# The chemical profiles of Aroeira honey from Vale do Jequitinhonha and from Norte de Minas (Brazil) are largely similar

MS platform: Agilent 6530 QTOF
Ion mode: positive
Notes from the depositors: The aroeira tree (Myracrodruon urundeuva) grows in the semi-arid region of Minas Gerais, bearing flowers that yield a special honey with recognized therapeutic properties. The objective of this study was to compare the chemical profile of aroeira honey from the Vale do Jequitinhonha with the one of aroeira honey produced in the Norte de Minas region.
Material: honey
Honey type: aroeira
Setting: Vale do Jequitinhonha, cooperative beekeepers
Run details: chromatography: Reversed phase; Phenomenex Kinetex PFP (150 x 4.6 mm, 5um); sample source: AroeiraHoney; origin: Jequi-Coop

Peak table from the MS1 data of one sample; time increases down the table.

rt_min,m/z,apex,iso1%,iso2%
9.64,216.979,1.1e3,-,-
9.64,258.111,9.8e2,-,-
9.65,145.178,3.3e3,-,-
9.65,217.107,1.1e3,-,-
9.65,144.206,1.0e3,-,-
9.65,216.125,9.8e2,-,-
9.65,234.147,9.5e2,-,-
9.66,166.087,2.2e3,-,-
9.66,123.081,2.0e3,-,-
9.66,353.110,1.6e3,-,-
9.66,114.950,9.7e2,-,-
9.66,152.979,9.5e2,-,-
9.67,349.098,1.7e3,-,-
9.67,399.126,1.5e3,-,-
9.67,265.021,1.2e3,-,-
9.67,214.182,1.2e3,-,-
9.67,133.065,9.6e2,-,-
9.68,334.222,3.7e3,31,-
9.68,276.182,1.3e3,-,-
9.68,245.133,1.3e3,-,-
9.68,261.043,1.2e3,-,-
9.68,353.113,1.1e3,-,-
9.68,127.038,1.0e3,-,-
9.69,267.113,3.0e3,29,-
9.69,120.081,2.5e3,-,-
9.69,367.077,1.7e3,-,-
9.69,167.033,9.7e2,-,-
9.70,195.065,2.7e3,-,-
9.70,158.058,1.3e3,-,-
9.70,122.068,1.2e3,-,-
9.70,181.076,3.5e3,-,-
9.70,263.115,2.1e3,-,-
9.70,170.998,1.0e3,-,-
9.71,367.130,1.6e3,-,-
9.71,263.120,1.5e3,-,-
9.71,314.103,1.2e3,-,-
9.71,207.031,1.1e3,-,-
9.72,217.104,1.3e3,-,-
9.72,305.154,9.6e2,-,-
9.73,261.126,2.0e3,-,-
9.73,149.059,1.7e3,-,-
9.74,123.044,1.5e3,-,-
9.74,151.112,1.1e3,-,-
9.74,124.040,1.1e3,-,-
9.75,209.115,2.9e3,-,-
9.75,211.132,1.7e3,-,-
9.75,271.086,1.6e3,-,-
9.75,349.140,1.1e3,-,-
9.75,365.111,9.5e2,-,-
9.76,331.128,2.6e3,-,-
9.76,345.151,1.6e3,-,-
9.76,371.121,9.7e2,-,-
9.77,141.958,1.2e3,-,-
9.77,533.221,1.2e3,-,-
9.78,127.041,1.5e3,-,-
9.78,171.054,1.5e3,-,-
9.78,363.203,1.3e3,-,-
9.79,253.105,2.8e3,-,-
9.79,111.085,1.4e3,-,-
9.79,289.125,1.2e3,-,-
9.79,126.968,1.2e3,-,-
9.79,245.078,1.0e3,-,-
9.80,923.013,3.7e3,-,-
9.80,432.280,1.9e3,-,-
9.80,311.115,1.9e3,-,-
9.80,160.076,1.5e3,-,-
9.80,328.152,9.9e2,-,-
9.80,415.255,2.7e3,-,-
9.80,234.150,1.2e3,-,-
9.80,149.096,1.2e3,-,-
9.80,170.995,1.0e3,-,-
9.80,293.103,1.0e3,-,-
9.80,167.065,9.7e2,-,-
9.80,122.053,9.6e2,-,-
9.81,367.076,2.3e3,38,-
9.81,382.148,1.2e3,-,-
9.82,195.092,2.2e3,-,-
9.82,225.107,1.4e3,-,-
9.82,309.158,1.4e3,-,-
9.82,123.081,1.2e3,-,-
9.82,167.034,1.0e3,-,-
9.83,315.156,1.9e3,-,-
9.83,273.095,1.2e3,-,-
9.83,109.076,1.1e3,-,-
9.83,217.106,1.1e3,-,-
9.84,229.097,1.8e3,-,-
9.84,126.967,1.3e3,-,-
9.84,213.103,1.1e3,-,-
9.84,112.954,1.0e3,-,-
9.84,223.062,1.0e3,-,-
9.85,324.135,3.1e3,32,-
9.85,303.142,1.8e3,-,-
9.85,188.070,1.2e3,-,-
9.85,223.092,1.1e3,-,-
9.85,122.057,1.0e3,-,-
9.86,221.111,1.1e3,-,-
9.86,216.979,1.0e3,-,-
9.86,135.078,9.8e2,-,-
9.86,273.123,2.8e3,-,-
9.86,146.062,1.2e3,-,-
9.86,128.072,1.2e3,-,-
9.86,304.116,9.6e2,-,-
9.87,161.068,2.5e3,-,-
9.87,237.112,1.0e3,-,-
9.88,451.215,2.0e3,30,-
9.88,109.071,1.3e3,-,-
9.88,367.070,1.1e3,-,-
9.88,144.101,1.0e3,-,-
9.89,265.023,1.2e3,-,-
9.90,513.159,3.4e3,25,-
9.90,361.117,1.8e3,-,-
9.90,116.931,1.3e3,-,-
9.90,223.098,1.1e3,-,-
9.91,204.137,1.2e3,-,-
9.91,127.039,1.2e3,-,-
9.91,111.088,1.2e3,-,-
9.91,365.107,1.0e3,-,-
9.91,164.930,9.7e2,-,-
9.91,477.821,9.5e2,-,-
9.91,271.092,1.0e3,-,-
9.91,175.085,9.5e2,-,-
9.92,183.102,1.2e3,-,-
9.92,125.060,1.2e3,-,-
9.92,165.090,1.2e3,-,-
9.92,188.071,9.9e2,-,-
9.92,162.113,9.8e2,-,-
9.93,172.040,2.0e3,-,-
9.93,145.102,1.7e3,-,-
9.93,105.070,1.6e3,-,-
9.93,372.223,1.2e3,-,-
9.93,107.049,1.2e3,-,-
9.93,355.196,1.0e3,-,-
9.93,213.111,1.0e3,-,-
9.94,135.045,3.9e3,-,-
9.94,191.107,3.1e3,-,-
9.94,167.107,2.1e3,-,-
9.94,163.113,1.6e3,-,-
9.94,289.124,1.4e3,-,-
9.94,135.081,1.2e3,-,-
9.94,367.066,1.1e3,-,-
9.94,153.054,1.1e3,-,-
9.94,233.138,9.7e2,-,-
9.95,121.100,1.9e3,-,-
9.95,169.078,1.6e3,-,-
9.95,307.114,1.3e3,-,-
9.95,297.096,1.2e3,-,-
9.95,245.076,1.1e3,-,-
9.95,382.144,1.0e3,-,-
9.95,465.195,1.0e3,-,-
9.95,158.997,1.0e3,-,-
9.95,281.048,9.8e2,-,-
9.96,251.087,1.0e3,-,-
9.97,337.090,3.9e3,25,-
9.97,352.213,3.3e3,-,-
9.97,304.176,2.8e3,-,-
9.97,297.240,2.2e3,-,-
9.97,133.929,1.3e3,-,-
9.97,305.158,1.1e3,-,-
9.97,518.163,1.1e3,-,-
9.97,261.046,9.7e2,-,-
9.97,118.086,3.2e3,-,-
9.97,360.106,2.4e3,-,-
9.97,142.123,2.1e3,-,-
9.97,315.149,1.9e3,-,-
9.97,160.076,1.4e3,-,-
9.98,267.112,2.3e3,-,-
9.98,393.298,1.8e3,-,-
9.99,125.095,1.2e3,-,-
9.99,152.903,1.1e3,-,-
9.99,223.066,1.0e3,-,-
9.99,141.960,1.0e3,-,-
10.00,311.112,1.3e3,-,-
10.00,155.109,9.5e2,-,-
10.01,309.123,3.6e3,28,-
10.01,159.067,2.8e3,-,-
10.01,226.142,1.6e3,-,-
10.01,384.157,1.5e3,-,-
10.01,105.033,1.2e3,-,-
10.01,245.083,1.0e3,-,-
10.02,307.145,3.3e3,-,-
10.02,194.116,2.6e3,-,-
10.02,399.154,2.3e3,33,-
10.02,259.150,1.1e3,-,-
10.02,137.098,1.1e3,-,-
10.03,217.106,1.1e3,-,-
10.04,120.953,1.3e3,-,-
10.05,121.104,1.0e3,-,-
10.05,169.077,1.0e3,-,-
10.06,283.110,2.5e3,-,-
10.06,348.103,1.6e3,-,-
10.06,137.060,1.2e3,-,-
10.07,373.036,1.3e3,-,-
10.07,207.034,1.2e3,-,-
10.07,179.071,4.2e3,16,-
10.07,315.154,1.9e3,-,-
10.07,127.039,1.7e3,-,-
10.07,147.044,1.7e3,-,-
10.07,308.142,1.4e3,-,-
10.07,261.130,1.2e3,-,-
10.07,265.023,1.2e3,-,-
